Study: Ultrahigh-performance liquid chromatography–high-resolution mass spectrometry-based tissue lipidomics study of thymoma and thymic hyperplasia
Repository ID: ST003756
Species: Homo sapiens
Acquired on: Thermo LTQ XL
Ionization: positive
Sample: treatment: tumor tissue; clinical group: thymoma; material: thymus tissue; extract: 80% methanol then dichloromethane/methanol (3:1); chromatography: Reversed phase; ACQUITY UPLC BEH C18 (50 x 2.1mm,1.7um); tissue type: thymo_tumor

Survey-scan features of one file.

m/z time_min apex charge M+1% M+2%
734.829 8.11 1.8e4 - - -
728.826 8.11 1.5e4 - - -
802.573 8.11 1.3e4 - - -
795.573 8.11 1.3e4 - - -
735.313 8.11 1.2e4 - - -
760.472 8.13 3.1e4 - - -
734.878 8.13 2.1e4 - - -
734.927 8.13 2.0e4 - - -
163.240 8.13 1.9e4 - - -
734.964 8.13 1.6e4 3 72 -
734.302 8.13 1.4e4 - - -
810.626 8.13 1.4e4 - - -
735.012 8.13 1.3e4 3 123 -
183.645 8.14 7.0e4 - - -
198.256 8.14 6.8e4 - - -
735.458 8.14 2.3e4 - - -
734.851 8.14 2.3e4 2 67 -
163.128 8.14 2.1e4 - - -
735.106 8.14 1.7e4 3 195 -
736.819 8.14 1.5e4 - - -
735.068 8.14 1.2e4 3 138 -
734.481 8.16 7.1e4 1 38 -
734.662 8.16 6.9e4 1 41 -
734.684 8.16 4.6e4 1 53 -
166.131 8.16 3.9e4 - - -
840.563 8.16 3.0e4 - - -
734.805 8.16 3.0e4 - - -
734.786 8.16 2.6e4 - - -
734.338 8.16 2.5e4 2 82 -
734.815 8.16 2.4e4 - - -
734.910 8.16 1.6e4 3 69 -
734.265 8.16 1.5e4 - - -
740.388 8.16 1.4e4 - - -
734.980 8.16 1.2e4 - - -
735.159 8.16 1.1e4 - - -
186.855 8.17 3.3e4 - - -
735.494 8.17 3.1e4 - - -
735.663 8.17 2.9e4 - - -
166.019 8.18 6.1e4 - - -
734.699 8.18 4.0e4 - - -
734.381 8.18 2.6e4 1 69 -
734.757 8.18 2.6e4 - - -
760.272 8.18 2.0e4 - - -
761.388 8.18 1.9e4 3 100 -
198.174 8.18 1.4e4 - - -
760.230 8.18 1.3e4 - - -
839.561 8.20 9.9e4 - - -
735.532 8.20 6.8e4 - - -
200.125 8.20 5.1e4 - - -
752.562 8.20 4.9e4 1 75 -
761.486 8.20 3.3e4 - - -
735.431 8.20 2.7e4 - - -
315.480 8.20 1.7e4 - - -
186.983 8.20 1.5e4 - - -
760.471 8.21 4.2e4 - - -
760.828 8.21 3.6e4 - - -
824.615 8.21 2.9e4 1 42 -
273.494 8.21 2.7e4 - - -
840.579 8.21 2.3e4 - - -
629.512 8.21 1.4e4 - - -
734.636 8.23 9.7e4 - - -
735.520 8.23 6.3e4 - - -
760.441 8.23 5.6e4 3 70 -
761.509 8.23 4.7e4 1 38 -
760.726 8.23 4.7e4 - - -
760.782 8.23 3.8e4 2 47 -
760.344 8.23 3.3e4 2 93 -
761.449 8.23 2.9e4 - - -
735.500 8.23 2.5e4 - - -
618.335 8.23 2.1e4 - - -
734.393 8.23 2.0e4 - - -
760.918 8.23 2.0e4 - - -
761.408 8.23 1.9e4 3 109 -
761.433 8.23 1.9e4 - - -
760.250 8.23 1.8e4 - - -
186.977 8.23 1.4e4 - - -
760.690 8.24 8.5e4 1 46 -
760.479 8.24 8.3e4 1 48 -
760.717 8.24 5.5e4 - - -
761.497 8.24 5.2e4 1 34 -
760.882 8.24 2.5e4 - - -
763.028 8.24 2.1e4 - - -
760.992 8.24 1.5e4 3 157 -
763.165 8.24 1.4e4 - - -
761.521 8.26 6.9e4 - - -
168.910 8.26 3.6e4 - - -
169.021 8.26 3.4e4 - - -
760.239 8.26 1.9e4 - - -
766.716 8.26 1.6e4 - - -
761.023 8.26 1.5e4 3 151 -
763.336 8.26 1.4e4 - - -
283.839 8.26 1.3e4 - - -
190.149 8.27 8.3e4 2 13 -
200.123 8.27 4.5e4 - - -
760.892 8.27 3.7e4 - - -
760.324 8.27 3.2e4 2 113 -
760.273 8.27 3.0e4 2 132 -
760.863 8.27 2.6e4 2 73 -
760.906 8.27 2.5e4 - - -
798.540 8.27 2.1e4 - - -
564.534 8.27 1.9e4 - - -
761.096 8.27 1.7e4 - - -
283.548 8.27 1.3e4 - - -
761.131 8.27 1.2e4 - - -
190.274 8.29 2.8e4 - - -
760.979 8.29 1.9e4 - - -
684.556 8.29 1.2e4 - - -
818.567 8.30 3.1e4 - - -
760.352 8.30 2.9e4 2 100 -
760.300 8.30 2.7e4 2 139 -
762.645 8.30 2.6e4 - - -
760.178 8.30 1.8e4 - - -
761.035 8.30 1.7e4 3 111 -
822.624 8.30 1.4e4 - - -
198.264 8.32 7.4e4 - - -
760.486 8.32 6.9e4 - - -
734.666 8.32 3.6e4 - - -
760.387 8.32 3.4e4 - - -
760.290 8.32 2.3e4 2 141 -
760.935 8.32 1.9e4 2 148 -
760.875 8.32 1.8e4 3 111 -
283.645 8.32 1.3e4 - - -
190.846 8.32 1.2e4 - - -
760.679 8.33 8.6e4 1 49 -
760.416 8.33 4.8e4 3 108 -
761.672 8.33 4.0e4 - - -
810.689 8.33 3.9e4 - - -
760.334 8.33 2.9e4 - - -
734.416 8.33 2.7e4 3 79 -
761.045 8.33 1.6e4 3 132 -
761.290 8.33 1.4e4 - - -
810.532 8.34 8.6e4 - - -
760.491 8.34 8.3e4 - - -
761.528 8.34 7.1e4 - - -
760.425 8.34 5.0e4 3 87 -
810.503 8.34 4.4e4 - - -
760.401 8.34 4.2e4 - - -
190.400 8.34 3.6e4 - - -
760.960 8.34 3.0e4 2 90 -
810.461 8.34 3.0e4 - - -
761.422 8.34 2.9e4 - - -
735.440 8.34 2.0e4 - - -
241.539 8.34 1.8e4 - - -
761.159 8.34 1.6e4 - - -
811.566 8.36 9.6e4 - - -
760.444 8.36 5.0e4 - - -
200.125 8.36 4.7e4 - - -
810.487 8.36 4.2e4 - - -
761.709 8.36 3.7e4 - - -
811.710 8.36 2.9e4 - - -
800.488 8.36 2.7e4 - - -
966.150 8.36 2.6e4 - - -
810.405 8.36 2.6e4 - - -
294.577 8.36 1.5e4 - - -
192.798 8.36 1.1e4 - - -
734.520 8.37 7.1e4 - - -
812.552 8.37 3.0e4 - - -
810.765 8.37 2.2e4 - - -
761.055 8.37 2.1e4 3 106 -
810.663 8.39 9.1e4 1 49 -
202.653 8.39 5.1e4 - - -
811.538 8.39 4.4e4 - - -
760.394 8.39 3.8e4 1 57 -
762.534 8.39 2.9e4 - - -
241.542 8.39 1.8e4 - - -
754.537 8.39 1.6e4 - - -
810.896 8.39 1.5e4 - - -
186.977 8.39 1.2e4 - - -
200.128 8.40 5.3e4 - - -
760.355 8.40 2.8e4 - - -
618.348 8.40 1.7e4 - - -
836.587 8.40 1.4e4 - - -
761.660 8.42 6.0e4 - - -
734.634 8.42 5.4e4 1 49 -
810.516 8.42 5.1e4 - - -
761.513 8.42 4.9e4 1 42 -
763.613 8.42 4.1e4 - - -
760.366 8.42 3.1e4 - - -
760.942 8.42 1.9e4 - - -
174.578 8.42 1.8e4 - - -
760.189 8.42 1.7e4 - - -
760.968 8.42 1.6e4 - - -
814.610 8.43 7.3e4 - - -
760.424 8.43 3.7e4 - - -
429.410 8.43 3.2e4 - - -
760.834 8.43 3.1e4 - - -
760.810 8.43 2.8e4 - - -
762.539 8.43 2.8e4 - - -
761.746 8.43 2.3e4 - - -
811.495 8.43 2.0e4 - - -
761.194 8.43 1.9e4 - - -
848.556 8.43 1.7e4 1 71 -
761.146 8.43 1.4e4 - - -
817.568 8.43 1.4e4 - - -
839.624 8.45 4.5e4 - - -
810.742 8.45 3.3e4 - - -
761.719 8.45 3.0e4 - - -
760.283 8.45 2.6e4 2 134 -
761.066 8.45 2.2e4 - - -
810.385 8.45 2.2e4 - - -
706.575 8.45 2.1e4 - - -
651.507 8.45 1.6e4 - - -
765.599 8.45 1.2e4 - - -
760.692 8.46 7.5e4 1 54 -
200.134 8.46 2.1e4 - - -
796.575 8.46 1.3e4 2 120 -
760.499 8.48 7.2e4 - - -
762.618 8.48 6.4e4 - - -
932.621 8.48 5.7e4 1 71 -
787.570 8.48 5.5e4 - - -
786.662 8.48 3.6e4 - - -
734.493 8.48 2.6e4 - - -
760.923 8.48 1.7e4 - - -
761.186 8.48 1.4e4 - - -
200.130 8.49 4.6e4 - - -
761.671 8.49 4.3e4 - - -
273.494 8.49 3.1e4 - - -
762.629 8.49 2.9e4 - - -
761.023 8.49 1.9e4 - - -
564.535 8.49 1.4e4 - - -
761.204 8.49 1.4e4 - - -
786.535 8.50 3.3e4 - - -
760.893 8.50 2.9e4 - - -
760.271 8.50 2.1e4 - - -
174.467 8.50 2.0e4 - - -
740.550 8.50 1.5e4 - - -
524.658 8.50 1.3e4 - - -
760.474 8.52 6.2e4 - - -
811.555 8.52 5.4e4 - - -
810.489 8.52 4.3e4 - - -
761.505 8.52 4.2e4 - - -
811.692 8.52 3.0e4 - - -
811.727 8.52 2.3e4 - - -
760.300 8.52 2.2e4 - - -
761.455 8.53 2.6e4 - - -
761.441 8.53 2.5e4 - - -
810.355 8.53 1.9e4 - - -
802.575 8.53 1.7e4 - - -
761.552 8.55 9.4e4 - - -
634.540 8.55 8.1e4 1 49 -
198.261 8.55 7.1e4 - - -
773.589 8.55 2.3e4 - - -
198.257 8.55 1.3e4 - - -
283.839 8.55 1.3e4 - - -
782.606 8.56 5.8e4 1 54 -
760.465 8.56 4.1e4 - - -
760.419 8.56 3.1e4 2 51 -
818.603 8.56 2.6e4 - - -
196.252 8.56 2.6e4 - - -
202.904 8.56 2.6e4 - - -
760.347 8.56 2.2e4 - - -
876.554 8.56 1.4e4 - - -
771.578 8.56 1.1e4 - - -
810.520 8.58 5.7e4 1 64 -
810.507 8.58 4.7e4 1 43 -
810.702 8.58 4.2e4 - - -
810.444 8.58 3.8e4 - - -
810.718 8.58 3.8e4 1 67 -
761.513 8.58 3.3e4 - - -
760.401 8.58 2.8e4 3 152 -
810.767 8.58 2.6e4 - - -
760.313 8.58 2.5e4 - - -
734.500 8.58 2.5e4 - - -
810.804 8.58 2.0e4 - - -
761.706 8.58 2.0e4 - - -
780.590 8.58 1.9e4 - - -
811.489 8.58 1.9e4 - - -
170.066 8.58 1.5e4 - - -
196.371 8.58 1.4e4 - - -
747.575 8.58 1.4e4 - - -
811.573 8.59 1.1e5 1 27 -
734.543 8.59 8.0e4 1 44 -
810.675 8.59 7.8e4 1 55 -
772.612 8.59 3.1e4 - - -
784.640 8.59 2.3e4 - - -
734.658 8.59 2.1e4 - - -
810.785 8.59 2.0e4 - - -
651.512 8.59 1.4e4 - - -
763.541 8.59 1.4e4 - - -
810.654 8.61 1.0e5 - - -
761.636 8.61 6.4e4 - - -
734.514 8.61 4.2e4 - - -
810.459 8.61 3.5e4 - - -
832.581 8.61 3.2e4 - - -
732.591 8.61 2.5e4 - - -
796.588 8.61 2.1e4 - - -
819.607 8.61 1.9e4 - - -
734.668 8.61 1.7e4 - - -
734.682 8.61 1.2e4 - - -
810.551 8.62 8.8e4 1 44 -
810.688 8.62 5.5e4 - - -
811.673 8.62 3.7e4 - - -
757.624 8.62 3.6e4 - - -
760.729 8.62 3.6e4 1 50 -
760.434 8.62 2.8e4 - - -
810.732 8.62 2.8e4 - - -
618.341 8.62 1.9e4 - - -
796.604 8.62 1.8e4 - - -
734.696 8.62 1.3e4 - - -
862.630 8.64 1.1e5 - - -
760.542 8.64 9.2e4 - - -
810.542 8.64 7.3e4 1 54 104
795.573 8.64 6.3e4 - - -
783.637 8.64 5.1e4 - - -
735.546 8.64 3.9e4 - - -
734.638 8.64 3.6e4 - - -
810.476 8.64 3.2e4 - - -
760.328 8.64 2.0e4 - - -
743.542 8.64 1.6e4 - - -
754.536 8.64 1.6e4 - - -
810.815 8.64 1.4e4 - - -
735.631 8.64 1.4e4 - - -
734.706 8.64 1.4e4 - - -
452.482 8.64 1.3e4 - - -
906.606 8.65 7.1e4 - - -
777.563 8.65 5.6e4 - - -
103.111 8.65 3.0e4 - - -
735.532 8.65 1.9e4 - - -
762.524 8.65 1.6e4 - - -
810.358 8.65 1.5e4 - - -
732.555 8.67 4.4e4 - - -
735.609 8.67 3.1e4 - - -
734.484 8.67 2.3e4 - - -
833.584 8.67 2.1e4 - - -
720.554 8.67 1.7e4 - - -
930.605 8.67 1.6e4 - - -
793.037 8.67 1.5e4 - - -
760.933 8.67 1.3e4 - - -
813.637 8.68 6.0e4 - - -
907.609 8.69 4.5e4 - - -
812.581 8.69 3.8e4 - - -
837.545 8.69 1.8e4 - - -
762.573 8.71 2.6e4 - - -
800.479 8.71 2.4e4 - - -
198.262 8.72 6.7e4 - - -
200.123 8.72 4.7e4 - - -
786.477 8.72 3.1e4 - - -
812.650 8.72 3.0e4 - - -
429.413 8.72 2.9e4 - - -
864.638 8.72 2.2e4 - - -
760.380 8.72 2.1e4 - - -
760.798 8.72 2.1e4 - - -
786.794 8.72 1.7e4 - - -
786.528 8.74 8.2e4 - - -
786.354 8.74 1.9e4 - - -
786.989 8.74 1.8e4 - - -
880.590 8.74 1.6e4 - - -
171.800 8.74 1.2e4 - - -
193.482 8.74 1.1e4 - - -
196.653 8.75 6.7e4 2 19 -
836.542 8.75 3.5e4 - - -
750.564 8.75 2.3e4 - - -
786.246 8.75 2.1e4 - - -
193.360 8.75 2.0e4 - - -
778.564 8.75 1.9e4 - - -
902.569 8.75 1.8e4 - - -
198.261 8.77 6.8e4 - - -
787.694 8.77 3.4e4 - - -
786.880 8.77 3.2e4 1 66 -
760.359 8.77 1.8e4 3 187 -
283.548 8.77 1.7e4 - - -
797.593 8.77 1.4e4 - - -
171.912 8.77 1.3e4 - - -
283.937 8.77 1.2e4 - - -
283.742 8.78 8.9e4 - - -
813.599 8.78 4.4e4 - - -
787.503 8.78 3.0e4 - - -
786.889 8.78 2.9e4 1 71 -
824.554 8.78 2.8e4 1 57 -
966.167 8.78 2.5e4 - - -
786.312 8.78 2.2e4 - - -
732.590 8.78 2.1e4 - - -
692.523 8.78 2.0e4 - - -
618.343 8.78 2.0e4 - - -
786.869 8.78 1.8e4 - - -
241.542 8.78 1.5e4 - - -
315.485 8.78 1.5e4 - - -
198.342 8.78 1.5e4 - - -
174.802 8.78 1.4e4 - - -
200.119 8.80 5.0e4 - - -
787.519 8.80 3.7e4 - - -
786.362 8.80 3.6e4 3 183 -
196.904 8.80 3.6e4 - - -
786.829 8.80 3.4e4 - - -
787.752 8.80 3.1e4 - - -
787.736 8.80 3.1e4 - - -
786.849 8.80 3.0e4 - - -
786.915 8.80 2.4e4 - - -
196.778 8.80 2.2e4 - - -
786.939 8.80 1.6e4 - - -
761.502 8.80 1.5e4 - - -
199.619 8.80 1.5e4 - - -
786.190 8.80 1.5e4 - - -
786.263 8.80 1.3e4 - - -
193.489 8.80 1.2e4 - - -
811.554 8.81 2.5e4 - - -
734.527 8.81 2.5e4 - - -
786.279 8.81 2.3e4 2 143 -
787.785 8.81 1.7e4 - - -
760.756 8.81 1.4e4 - - -
